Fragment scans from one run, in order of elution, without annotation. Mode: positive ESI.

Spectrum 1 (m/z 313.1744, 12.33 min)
119.085 / 3,
121.064 / 3,
123.041 / 3,
123.078 / 6,
133.098 / 4,
145.101 / 3,
147.079 / 3,
149.095 / 3,
161.095 / 2,
163.113 / 4,
171.079 / 4,
181.100 / 4,
191.105 / 2,
199.108 / 4,
207.113 / 5,
217.104 / 3,
217.122 / 5,
225.124 / 8,
235.110 / 2,
237.125 / 2,
249.162 / 6,
253.119 / 4,
267.176 / 9,
271.168 / 3,
277.153 / 5,
285.186 / 4,
295.166 / 21,
313.178 / 100

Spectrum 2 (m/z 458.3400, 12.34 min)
109.065 / 9,
109.101 / 2,
137.057 / 2,
141.053 / 35,
157.048 / 40,
159.063 / 30,
181.048 / 69,
182.049 / 6,
199.059 / 29,
200.062 / 2,
255.121 / 100,
256.124 / 14,
269.173 / 25,
270.174 / 5,
271.188 / 34,
272.194 / 4,
311.184 / 61,
312.185 / 9,
313.197 / 4,
331.212 / 3,
367.249 / 10,
381.298 / 5,
425.367 / 2,
441.322 / 13,
442.326 / 4,
443.335 / 7

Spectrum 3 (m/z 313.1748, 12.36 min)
107.085 / 3,
121.101 / 4,
123.044 / 4,
123.079 / 12,
163.111 / 8,
171.080 / 4,
183.117 / 3,
189.129 / 4,
191.104 / 4,
197.131 / 4,
199.111 / 5,
201.091 / 3,
207.113 / 5,
209.132 / 5,
211.112 / 4,
217.118 / 4,
225.127 / 9,
235.113 / 3,
239.181 / 4,
249.160 / 5,
253.122 / 5,
267.175 / 7,
268.176 / 3,
277.156 / 6,
285.183 / 4,
295.167 / 19,
296.168 / 4,
313.177 / 100

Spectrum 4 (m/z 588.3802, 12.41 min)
171.078 / 3,
181.157 / 3,
207.114 / 3,
211.110 / 2,
225.123 / 3,
249.162 / 2,
253.120 / 3,
267.172 / 6,
277.155 / 4,
285.181 / 3,
295.166 / 16,
296.172 / 3,
313.177 / 100,
314.181 / 20,
355.188 / 3

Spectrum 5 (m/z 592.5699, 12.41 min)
72.082 / 4,
109.102 / 2,
135.115 / 4,
145.049 / 2,
147.116 / 6,
149.130 / 3,
161.131 / 8,
175.147 / 3,
180.086 / 2,
203.177 / 3,
243.208 / 3,
257.226 / 2,
313.180 / 2,
322.308 / 4,
392.398 / 8,
395.179 / 3,
397.381 / 100,
398.384 / 19,
410.410 / 4,
575.550 / 2,
592.576 / 93

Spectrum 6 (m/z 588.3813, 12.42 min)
163.109 / 2,
181.156 / 4,
207.114 / 2,
211.109 / 2,
225.126 / 3,
251.140 / 2,
253.116 / 2,
267.172 / 8,
277.156 / 4,
285.182 / 4,
295.168 / 19,
296.170 / 4,
313.178 / 100,
314.182 / 25,
315.182 / 3,
355.188 / 4,
571.358 / 2

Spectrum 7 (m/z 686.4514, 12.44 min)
149.060 / 6,
205.122 / 4,
219.171 / 6,
265.155 / 2,
279.121 / 37,
280.124 / 2,
293.154 / 5,
311.161 / 11,
335.183 / 7,
445.185 / 100,
445.266 / 3,
446.188 / 24,
447.190 / 4,
501.247 / 42,
502.251 / 14,
557.310 / 19,
558.315 / 7,
686.459 / 33

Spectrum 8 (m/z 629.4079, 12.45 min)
211.094 / 19,
251.088 / 11,
262.136 / 5,
266.136 / 100,
267.142 / 26,
269.101 / 5,
271.111 / 6,
295.175 / 7,
308.148 / 64,
309.149 / 19,
309.193 / 4,
311.163 / 4,
313.181 / 6,
325.154 / 5,
326.160 / 4,
346.190 / 5,
364.211 / 35,
378.261 / 7,
382.223 / 6,
383.229 / 5,
437.227 / 5,
438.279 / 17,
439.289 / 6,
550.401 / 7,
551.409 / 4,
554.378 / 5,
568.420 / 9,
589.448 / 4

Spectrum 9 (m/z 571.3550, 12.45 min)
123.078 / 4,
159.081 / 5,
181.157 / 4,
195.113 / 5,
207.115 / 7,
211.109 / 6,
225.126 / 7,
227.104 / 4,
239.057 / 11,
239.178 / 5,
241.066 / 5,
249.163 / 9,
251.142 / 24,
253.118 / 4,
253.154 / 5,
267.172 / 13,
271.134 / 4,
277.156 / 8,
285.183 / 6,
295.167 / 40,
296.168 / 11,
313.130 / 4,
313.178 / 100,
314.182 / 25,
315.182 / 4,
355.189 / 5,
425.250 / 5,
571.363 / 25

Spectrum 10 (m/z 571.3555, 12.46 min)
97.100 / 5,
171.081 / 4,
181.155 / 4,
207.115 / 6,
209.092 / 6,
211.110 / 4,
225.127 / 10,
237.127 / 4,
239.052 / 11,
249.162 / 9,
250.165 / 3,
251.141 / 27,
252.143 / 4,
253.119 / 9,
253.154 / 5,
257.064 / 3,
267.172 / 16,
268.175 / 3,
277.160 / 8,
285.183 / 5,
295.167 / 34,
296.169 / 11,
313.125 / 7,
313.178 / 100,
314.182 / 21,
355.188 / 5,
425.251 / 4,
571.361 / 33

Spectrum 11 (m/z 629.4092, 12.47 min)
89.960 / 3,
234.144 / 4,
242.103 / 3,
251.091 / 8,
265.155 / 3,
266.137 / 100,
267.139 / 26,
268.146 / 5,
269.098 / 3,
284.147 / 5,
295.160 / 4,
308.147 / 39,
309.149 / 8,
311.162 / 5,
326.154 / 6,
364.207 / 16,
365.209 / 4,
378.262 / 5,
379.270 / 4,
437.231 / 10,
438.279 / 10,
439.288 / 5,
551.406 / 3,
553.375 / 5,
568.407 / 6,
569.422 / 8,
571.453 / 5,
629.418 / 4

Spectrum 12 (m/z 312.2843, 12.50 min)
83.089 / 28,
95.085 / 41,
107.085 / 22,
109.101 / 22,
119.085 / 23,
121.100 / 47,
123.081 / 41,
123.114 / 37,
133.099 / 48,
135.113 / 18,
149.132 / 47,
161.130 / 19,
163.110 / 39,
163.146 / 62,
167.143 / 26,
171.077 / 24,
189.161 / 32,
193.093 / 20,
199.111 / 19,
207.115 / 22,
212.117 / 18,
245.223 / 65,
253.121 / 20,
263.232 / 46,
267.170 / 47,
271.139 / 20,
285.179 / 26,
295.168 / 100

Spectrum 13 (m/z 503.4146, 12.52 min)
121.100 / 3,
123.117 / 5,
127.111 / 4,
133.098 / 4,
149.134 / 4,
161.131 / 4,
175.149 / 3,
191.178 / 19,
192.181 / 6,
203.175 / 7,
205.196 / 9,
217.192 / 5,
221.190 / 5,
233.185 / 3,
235.203 / 4,
241.104 / 10,
242.107 / 14,
247.203 / 5,
259.206 / 3,
407.370 / 9,
425.376 / 100,
426.382 / 35,
427.389 / 6,
443.390 / 9,
465.365 / 7,
484.370 / 5,
501.344 / 4,
503.409 / 5

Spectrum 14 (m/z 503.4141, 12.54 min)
109.102 / 4,
127.111 / 4,
191.178 / 18,
201.162 / 3,
203.177 / 5,
205.197 / 3,
207.175 / 2,
217.197 / 5,
221.190 / 5,
229.195 / 3,
235.208 / 2,
241.110 / 9,
242.106 / 7,
247.207 / 10,
259.201 / 2,
407.354 / 6,
407.363 / 5,
425.377 / 100,
426.379 / 29,
427.392 / 4,
443.386 / 11,
444.387 / 4,
465.367 / 7,
466.374 / 4,
484.368 / 3,
489.415 / 3,
501.349 / 12,
503.419 / 7

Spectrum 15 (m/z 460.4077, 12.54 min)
95.085 / 4,
109.101 / 11,
121.100 / 4,
123.118 / 6,
127.110 / 8,
137.131 / 4,
149.131 / 9,
161.132 / 6,
163.146 / 4,
189.161 / 4,
191.178 / 35,
201.161 / 5,
203.179 / 15,
205.194 / 11,
217.194 / 10,
221.186 / 6,
229.193 / 15,
235.204 / 5,
241.193 / 7,
247.204 / 19,
259.204 / 12,
407.367 / 10,
425.376 / 100,
426.379 / 35,
427.386 / 5,
443.389 / 31,
444.386 / 9,
460.411 / 8

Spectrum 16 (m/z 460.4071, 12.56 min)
95.084 / 5,
109.100 / 8,
123.116 / 5,
127.110 / 8,
147.117 / 3,
149.130 / 4,
191.178 / 30,
192.183 / 5,
201.164 / 5,
203.179 / 16,
205.194 / 9,
215.176 / 3,
217.193 / 12,
229.192 / 10,
233.189 / 5,
241.191 / 3,
247.204 / 22,
248.209 / 4,
259.204 / 10,
297.257 / 5,
315.266 / 4,
407.363 / 8,
425.376 / 100,
426.379 / 35,
427.385 / 5,
443.387 / 26,
444.388 / 9,
460.411 / 9

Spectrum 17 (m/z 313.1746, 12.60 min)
83.085 / 6,
89.058 / 5,
115.075 / 6,
123.076 / 5,
127.038 / 7,
145.101 / 9,
146.104 / 5,
157.098 / 6,
162.195 / 5,
170.912 / 5,
175.107 / 9,
191.105 / 6,
197.141 / 8,
201.102 / 7,
202.095 / 6,
207.140 / 7,
210.140 / 9,
249.157 / 7,
263.229 / 5,
264.240 / 8,
267.173 / 13,
268.174 / 6,
277.160 / 12,
279.229 / 5,
285.178 / 8,
295.168 / 13,
297.180 / 8,
313.176 / 100

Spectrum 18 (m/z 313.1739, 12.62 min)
91.055 / 8,
97.064 / 7,
100.074 / 6,
121.108 / 9,
133.103 / 14,
137.129 / 5,
163.107 / 8,
167.885 / 6,
175.112 / 11,
189.051 / 8,
195.014 / 6,
197.088 / 8,
197.107 / 6,
197.137 / 11,
211.108 / 7,
213.134 / 9,
214.131 / 9,
217.109 / 12,
225.161 / 10,
245.221 / 10,
249.162 / 7,
253.118 / 16,
263.241 / 8,
267.171 / 13,
277.148 / 8,
285.180 / 13,
295.166 / 24,
313.177 / 100

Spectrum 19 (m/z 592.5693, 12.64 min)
72.081 / 1,
89.062 / 1,
133.085 / 2,
159.078 / 1,
177.111 / 2,
221.133 / 1,
240.230 / 11,
241.233 / 2,
283.171 / 1,
293.149 / 1,
295.165 / 2,
311.164 / 1,
311.303 / 1,
313.177 / 2,
336.321 / 1,
397.386 / 1,
530.528 / 1,
575.549 / 9,
575.617 / 1,
576.554 / 3,
577.555 / 1,
592.575 / 100

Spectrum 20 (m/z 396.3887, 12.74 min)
83.086 / 3,
97.099 / 4,
100.075 / 2,
109.103 / 2,
111.080 / 2,
111.115 / 3,
128.107 / 2,
142.121 / 10,
156.138 / 2,
226.209 / 3,
282.284 / 2,
303.304 / 5,
321.314 / 13,
338.338 / 100,
339.341 / 20

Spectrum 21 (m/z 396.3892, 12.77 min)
97.101 / 3,
114.090 / 2,
135.117 / 3,
142.124 / 3,
149.130 / 3,
198.185 / 2,
303.303 / 6,
321.313 / 14,
338.340 / 100,
339.342 / 15

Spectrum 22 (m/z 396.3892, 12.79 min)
97.100 / 3,
111.116 / 2,
303.304 / 5,
321.311 / 17,
322.316 / 2,
338.340 / 100,
339.343 / 14

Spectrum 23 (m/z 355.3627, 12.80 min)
83.086 / 4,
95.086 / 3,
97.101 / 6,
100.075 / 2,
109.100 / 3,
111.116 / 3,
114.091 / 4,
125.096 / 2,
125.132 / 2,
128.107 / 4,
135.116 / 4,
142.122 / 3,
149.132 / 4,
156.137 / 2,
163.146 / 2,
170.152 / 3,
184.169 / 2,
198.183 / 2,
212.199 / 3,
240.231 / 3,
254.247 / 2,
303.303 / 10,
304.305 / 2,
321.314 / 24,
322.316 / 5,
338.341 / 100,
339.344 / 28,
340.346 / 2

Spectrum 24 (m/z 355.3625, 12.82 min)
83.086 / 4,
95.085 / 3,
97.101 / 5,
100.075 / 2,
109.101 / 3,
111.116 / 5,
114.090 / 4,
121.101 / 3,
123.116 / 2,
125.131 / 2,
128.105 / 3,
135.116 / 4,
142.122 / 2,
149.131 / 3,
156.137 / 3,
163.147 / 2,
170.154 / 3,
184.168 / 2,
198.184 / 2,
212.199 / 3,
226.215 / 2,
303.303 / 11,
304.306 / 2,
321.313 / 22,
322.316 / 5,
338.340 / 100,
339.343 / 28,
340.346 / 2

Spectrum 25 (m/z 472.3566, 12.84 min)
153.054 / 86,
154.057 / 8,
171.063 / 72,
172.068 / 6,
283.189 / 100,
284.192 / 20,
325.200 / 4,
343.212 / 3,
395.314 / 5,
455.333 / 14,
456.338 / 3

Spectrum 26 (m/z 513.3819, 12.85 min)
83.112 / 7,
102.091 / 7,
174.006 / 7,
176.042 / 8,
176.060 / 7,
177.080 / 7,
178.115 / 12,
192.885 / 6,
197.024 / 7,
210.043 / 7,
235.099 / 16,
237.103 / 6,
253.104 / 100,
254.106 / 15,
316.189 / 8,
351.307 / 7,
366.232 / 7,
371.160 / 7,
376.807 / 6,
397.224 / 8,
426.854 / 7,
476.365 / 8,
493.474 / 6,
496.351 / 7,
507.293 / 8,
510.549 / 8,
511.382 / 12,
513.387 / 17

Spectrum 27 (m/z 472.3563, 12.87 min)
153.054 / 77,
154.057 / 6,
171.064 / 65,
172.067 / 6,
283.189 / 100,
284.191 / 17,
285.194 / 2,
325.200 / 4,
343.210 / 3,
395.314 / 6,
455.334 / 15,
456.339 / 5

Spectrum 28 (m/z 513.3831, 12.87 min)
105.038 / 7,
105.111 / 7,
113.098 / 10,
153.052 / 7,
163.146 / 7,
174.051 / 6,
175.067 / 6,
175.115 / 6,
175.976 / 7,
177.053 / 19,
177.114 / 19,
201.048 / 7,
235.092 / 13,
253.107 / 100,
254.117 / 8,
267.173 / 11,
283.184 / 11,
325.949 / 6,
360.329 / 13,
367.252 / 7,
393.090 / 8,
402.312 / 7,
452.048 / 7,
495.367 / 11,
495.395 / 15,
495.758 / 8,
511.387 / 8,
513.381 / 10

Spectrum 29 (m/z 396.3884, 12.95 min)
121.102 / 3,
303.303 / 4,
321.313 / 10,
337.270 / 100,
337.334 / 6,
338.272 / 18,
338.338 / 87,
338.387 / 3,
339.345 / 12,
379.248 / 2

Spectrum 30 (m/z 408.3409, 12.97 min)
107.048 / 12,
109.101 / 5,
113.132 / 6,
149.059 / 32,
149.131 / 4,
150.062 / 4,
167.069 / 100,
168.072 / 11,
185.081 / 3,
191.177 / 7,
203.176 / 3,
205.195 / 4,
219.206 / 3,
223.131 / 13,
279.194 / 8,
335.254 / 22,
336.257 / 6

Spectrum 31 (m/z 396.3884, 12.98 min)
81.014 / 2,
89.059 / 3,
94.075 / 3,
121.101 / 3,
127.145 / 2,
128.107 / 5,
163.144 / 3,
187.148 / 4,
189.163 / 5,
191.177 / 3,
203.171 / 3,
212.200 / 3,
231.214 / 2,
245.216 / 3,
251.149 / 2,
296.298 / 5,
303.305 / 6,
304.305 / 2,
321.311 / 14,
322.315 / 4,
337.269 / 71,
338.276 / 10,
338.339 / 100,
339.347 / 24

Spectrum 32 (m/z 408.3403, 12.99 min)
71.087 / 2,
95.087 / 3,
107.048 / 13,
109.100 / 5,
113.130 / 4,
121.102 / 2,
123.118 / 3,
137.131 / 3,
149.058 / 32,
149.132 / 4,
150.062 / 4,
161.133 / 3,
163.150 / 4,
167.069 / 100,
168.071 / 10,
169.076 / 2,
189.165 / 2,
191.177 / 8,
192.182 / 3,
203.179 / 4,
205.194 / 6,
217.195 / 2,
219.208 / 4,
223.129 / 12,
279.193 / 4,
335.257 / 25,
336.254 / 6,
347.291 / 8

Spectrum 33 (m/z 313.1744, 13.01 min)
109.063 / 7,
123.042 / 5,
123.080 / 7,
131.086 / 5,
145.110 / 4,
149.061 / 4,
155.090 / 4,
157.101 / 5,
163.110 / 6,
171.077 / 6,
173.094 / 7,
182.115 / 4,
194.107 / 5,
196.089 / 4,
200.119 / 4,
207.115 / 4,
215.110 / 4,
224.116 / 4,
225.125 / 5,
225.162 / 4,
235.106 / 4,
239.178 / 4,
240.179 / 4,
255.137 / 5,
277.157 / 7,
285.182 / 5,
295.169 / 32,
313.177 / 100

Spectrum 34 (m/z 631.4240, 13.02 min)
83.018 / 11,
149.094 / 16,
157.069 / 10,
163.072 / 14,
211.101 / 16,
225.130 / 16,
249.163 / 15,
249.171 / 26,
249.180 / 18,
253.119 / 19,
265.147 / 15,
266.141 / 24,
267.144 / 26,
278.161 / 24,
284.145 / 24,
285.155 / 13,
293.153 / 26,
295.167 / 88,
296.214 / 13,
311.235 / 12,
313.179 / 100,
327.166 / 14,
353.195 / 17,
355.176 / 12,
569.404 / 11,
571.448 / 42,
572.448 / 13,
589.449 / 20

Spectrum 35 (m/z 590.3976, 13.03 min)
123.079 / 3,
163.111 / 2,
171.078 / 2,
191.106 / 2,
207.115 / 3,
211.110 / 3,
225.126 / 4,
237.125 / 2,
239.106 / 2,
239.177 / 2,
249.163 / 3,
253.120 / 5,
255.136 / 2,
267.172 / 13,
268.177 / 3,
277.158 / 7,
285.182 / 5,
295.168 / 30,
296.170 / 7,
313.178 / 100,
314.181 / 23,
315.183 / 3,
355.190 / 3

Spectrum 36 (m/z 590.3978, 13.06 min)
171.081 / 2,
173.096 / 2,
183.117 / 2,
207.114 / 2,
211.111 / 4,
225.125 / 4,
239.179 / 2,
249.162 / 2,
253.122 / 4,
267.173 / 12,
277.156 / 6,
285.184 / 5,
295.168 / 27,
296.170 / 7,
311.164 / 2,
313.178 / 100,
314.182 / 22,
315.183 / 2,
355.189 / 2

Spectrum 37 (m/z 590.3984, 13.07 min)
121.064 / 2,
175.074 / 2,
207.115 / 3,
211.112 / 3,
225.126 / 5,
249.162 / 3,
253.119 / 4,
267.173 / 11,
268.176 / 3,
277.158 / 4,
285.184 / 3,
295.166 / 30,
296.172 / 6,
313.178 / 100,
314.182 / 22,
315.185 / 3

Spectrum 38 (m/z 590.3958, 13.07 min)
123.080 / 3,
163.110 / 3,
169.099 / 2,
209.132 / 2,
211.110 / 3,
225.124 / 2,
239.103 / 2,
253.118 / 3,
267.172 / 10,
268.174 / 3,
277.154 / 5,
285.183 / 3,
295.167 / 23,
296.171 / 6,
311.157 / 4,
313.178 / 100,
314.181 / 19,
315.184 / 3,
530.529 / 3

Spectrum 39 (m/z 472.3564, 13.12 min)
125.059 / 3,
153.054 / 24,
171.064 / 100,
172.068 / 11,
173.075 / 2,
189.074 / 4,
283.189 / 17,
284.191 / 3,
395.314 / 7,
396.317 / 2

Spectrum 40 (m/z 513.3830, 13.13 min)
88.089 / 15,
111.120 / 19,
115.060 / 13,
153.059 / 16,
169.132 / 13,
170.840 / 17,
171.058 / 14,
175.070 / 16,
200.972 / 16,
243.153 / 16,
256.137 / 12,
280.185 / 16,
317.747 / 12,
342.270 / 12,
347.220 / 13,
371.221 / 13,
373.339 / 16,
402.675 / 12,
412.209 / 12,
418.891 / 20,
422.872 / 13,
436.989 / 14,
451.371 / 100,
452.371 / 32,
455.393 / 14,
510.545 / 32,
511.413 / 41,
513.388 / 80

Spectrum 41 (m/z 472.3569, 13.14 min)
125.059 / 3,
153.054 / 24,
154.057 / 2,
171.065 / 100,
172.067 / 11,
189.074 / 4,
283.189 / 17,
284.192 / 3,
395.314 / 8,
396.318 / 2

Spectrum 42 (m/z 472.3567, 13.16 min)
125.059 / 3,
153.054 / 25,
154.057 / 2,
171.064 / 100,
172.067 / 9,
189.074 / 4,
283.189 / 18,
284.191 / 4,
395.314 / 8,
396.319 / 2

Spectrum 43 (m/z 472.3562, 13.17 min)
125.058 / 3,
153.053 / 22,
154.057 / 2,
171.065 / 100,
172.067 / 11,
189.075 / 3,
283.189 / 20,
284.191 / 4,
395.313 / 8,
396.317 / 2

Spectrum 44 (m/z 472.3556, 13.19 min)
125.058 / 2,
135.044 / 2,
153.054 / 24,
171.064 / 100,
172.066 / 9,
189.074 / 4,
213.073 / 3,
283.188 / 22,
284.193 / 3,
395.314 / 12,
396.317 / 4,
413.264 / 3

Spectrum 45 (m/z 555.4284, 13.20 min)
190.123 / 2,
208.133 / 2,
218.114 / 2,
234.111 / 5,
236.127 / 20,
237.129 / 5,
252.121 / 6,
254.137 / 100,
255.140 / 16,
267.174 / 4,
272.147 / 2,
277.156 / 2,
295.168 / 9,
313.178 / 23,
314.178 / 4,
364.244 / 2,
366.262 / 10

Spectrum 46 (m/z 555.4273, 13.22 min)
190.125 / 3,
208.131 / 3,
218.115 / 2,
234.111 / 4,
236.126 / 20,
237.130 / 4,
252.121 / 3,
254.137 / 100,
255.140 / 18,
267.170 / 2,
272.146 / 2,
277.158 / 2,
295.167 / 4,
313.177 / 14,
314.181 / 4,
364.244 / 2,
366.261 / 10

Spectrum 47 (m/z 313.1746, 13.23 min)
119.083 / 6,
121.102 / 5,
123.045 / 6,
123.079 / 14,
147.076 / 5,
173.094 / 5,
173.131 / 4,
181.084 / 5,
183.123 / 5,
185.094 / 6,
196.122 / 5,
197.126 / 5,
207.107 / 4,
211.101 / 3,
215.152 / 5,
224.112 / 4,
225.122 / 5,
227.107 / 5,
235.099 / 4,
249.170 / 5,
250.164 / 3,
253.128 / 6,
267.143 / 4,
267.165 / 9,
277.150 / 4,
295.160 / 10,
295.194 / 4,
313.178 / 100

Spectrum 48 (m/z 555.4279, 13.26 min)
163.110 / 2,
190.121 / 2,
208.134 / 4,
218.115 / 2,
234.115 / 3,
236.126 / 20,
237.128 / 3,
252.119 / 9,
253.124 / 2,
254.137 / 100,
255.139 / 14,
272.147 / 2,
295.168 / 2,
313.177 / 7,
364.247 / 3,
366.261 / 7,
413.263 / 3

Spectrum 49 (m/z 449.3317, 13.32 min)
73.027 / 11,
81.059 / 9,
135.119 / 10,
140.950 / 12,
163.091 / 13,
167.034 / 12,
171.095 / 12,
172.022 / 15,
173.124 / 10,
179.102 / 12,
182.112 / 12,
189.162 / 13,
192.103 / 17,
210.110 / 45,
228.122 / 100,
229.112 / 12,
260.130 / 12,
281.188 / 10,
282.075 / 15,
322.241 / 13,
325.242 / 15,
381.293 / 9,
388.269 / 9,
389.273 / 11,
391.274 / 85,
392.279 / 15,
403.217 / 10,
433.174 / 10

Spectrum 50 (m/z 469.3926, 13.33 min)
71.086 / 2,
113.132 / 6,
136.110 / 5,
150.091 / 2,
155.105 / 3,
164.106 / 4,
171.065 / 3,
182.115 / 5,
200.127 / 4,
210.111 / 98,
211.115 / 13,
228.122 / 100,
229.125 / 12,
322.236 / 19,
323.237 / 4,
340.246 / 18,
341.252 / 4,
413.264 / 5,
452.372 / 16,
453.373 / 7

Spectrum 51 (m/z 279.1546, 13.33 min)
84.087 / 3,
91.054 / 5,
92.053 / 3,
105.068 / 3,
117.068 / 9,
149.023 / 100,
150.025 / 15,
155.089 / 3,
167.033 / 22,
178.077 / 3,
179.087 / 4,
233.133 / 10,
234.134 / 7

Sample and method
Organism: Euphorbia lathyris
Instrument: Maxis II q-TOF
Preparation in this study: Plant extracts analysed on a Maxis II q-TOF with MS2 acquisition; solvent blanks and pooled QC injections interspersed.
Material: stem
Title: Various plant parts
